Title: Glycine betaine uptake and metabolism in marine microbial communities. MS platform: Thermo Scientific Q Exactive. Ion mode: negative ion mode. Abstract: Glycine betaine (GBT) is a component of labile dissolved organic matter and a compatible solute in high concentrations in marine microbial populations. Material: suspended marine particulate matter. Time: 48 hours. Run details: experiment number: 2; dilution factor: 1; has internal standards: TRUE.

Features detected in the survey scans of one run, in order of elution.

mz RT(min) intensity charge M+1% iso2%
113.0346 16.68 1.1e5 - - -
61.0104 16.70 1.6e5 - - -
314.8818 16.71 1.3e5 - - -
293.1765 16.71 8.8e4 - - -
60.7634 16.73 1.3e5 - - -
138.0188 16.73 1.2e5 - - -
330.8723 16.73 9.3e4 - - -
61.0046 16.74 2.6e5 - - -
112.9846 16.74 1.5e5 - - -
60.9736 16.76 2.0e5 - - -
286.8890 16.76 1.3e5 - - -
102.0550 16.76 9.6e4 - - -
264.9002 16.78 1.5e5 - - -
60.9741 16.78 1.4e5 - - -
80.0106 16.79 1.7e5 - - -
111.0189 16.79 1.2e5 - - -
131.0354 16.81 4.2e5 - - -
108.0193 16.81 2.1e5 - - -
149.0461 16.81 1.5e5 - - -
288.8871 16.81 1.4e5 - - -
96.0080 16.81 1.3e5 - - -
213.0736 16.81 1.2e5 - - -
78.9177 16.81 8.8e4 - - -
98.9657 16.84 1.1e5 - - -
146.0716 16.84 1.0e5 - - -
294.8772 16.85 1.5e5 - - -
211.9176 16.90 1.4e5 - - -
184.0070 16.90 1.3e5 - - -
319.8745 16.93 9.6e4 - - -
264.9001 16.96 1.9e5 - - -
312.9022 16.96 1.5e5 - - -
280.8981 16.96 1.3e5 - - -
146.0240 16.96 1.1e5 - - -
236.9150 16.96 8.8e4 - - -
224.9070 16.98 1.4e5 - - -
94.0287 16.98 1.4e5 - - -
171.1385 16.98 1.3e5 - - -
129.0548 16.99 1.3e5 - - -
68.0131 17.03 6.3e5 - - -
122.0350 17.03 5.9e5 - - -
66.0086 17.03 4.8e5 - - -
105.0448 17.03 4.2e5 - - -
110.0350 17.03 3.9e5 - - -
124.0507 17.03 2.8e5 - - -
108.0193 17.03 2.5e5 - - -
93.0083 17.03 1.8e5 - - -
121.0397 17.03 1.8e5 - - -
84.0080 17.03 1.7e5 - - -
125.0346 17.03 1.6e5 - - -
111.0190 17.03 1.2e5 - - -
190.0731 17.04 1.3e5 - - -
114.0186 17.04 1.2e5 - - -
61.0097 17.06 1.4e5 - - -
168.9605 17.06 8.9e4 - - -
61.9982 17.07 2.0e5 - - -
286.8889 17.07 1.8e5 - - -
296.8832 17.07 1.2e5 - - -
206.9523 17.09 1.2e5 - - -
210.0592 17.11 1.5e5 - - -
190.9185 17.11 1.1e5 - - -
304.9207 17.11 1.1e5 - - -
253.9030 17.12 1.7e5 - - -
203.9286 17.12 1.6e5 - - -
254.9270 17.12 8.6e4 - - -
314.8819 17.14 1.4e5 - - -
232.8960 17.14 1.3e5 - - -
196.9354 17.15 1.2e5 - - -
214.0802 17.17 1.8e5 - - -
213.0736 17.17 1.6e5 - - -
249.9705 17.17 1.4e5 - - -
199.1698 17.17 8.0e4 - - -
265.9107 17.20 1.0e5 - - -
118.9410 17.20 9.1e4 - - -
61.0359 17.21 2.7e5 - - -
182.9551 17.21 1.2e5 - - -
112.9982 17.21 1.0e5 - - -
150.0665 17.23 3.9e5 - - -
133.0510 17.23 3.8e5 - - -
188.9540 17.23 3.0e5 - - -
189.0777 17.23 2.4e5 - - -
144.0559 17.23 2.2e5 - - -
97.0396 17.23 2.1e5 - - -
177.0776 17.23 2.1e5 - - -
99.0188 17.23 2.1e5 - - -
227.9158 17.23 1.8e5 - - -
202.0732 17.23 1.5e5 - - -
160.0510 17.23 1.3e5 - - -
152.0458 17.23 1.3e5 - - -
166.0537 17.23 1.1e5 - - -
172.0622 17.23 1.1e5 - - -
130.0401 17.25 3.1e5 - - -
186.0781 17.25 2.1e5 - - -
286.8890 17.25 1.9e5 - - -
187.0619 17.25 1.6e5 - - -
60.9737 17.28 1.9e5 - - -
99.9248 17.28 1.1e5 - - -
119.0241 17.28 1.1e5 - - -
138.0188 17.28 1.1e5 - - -
211.9175 17.31 1.7e5 - - -
294.8777 17.31 1.1e5 - - -
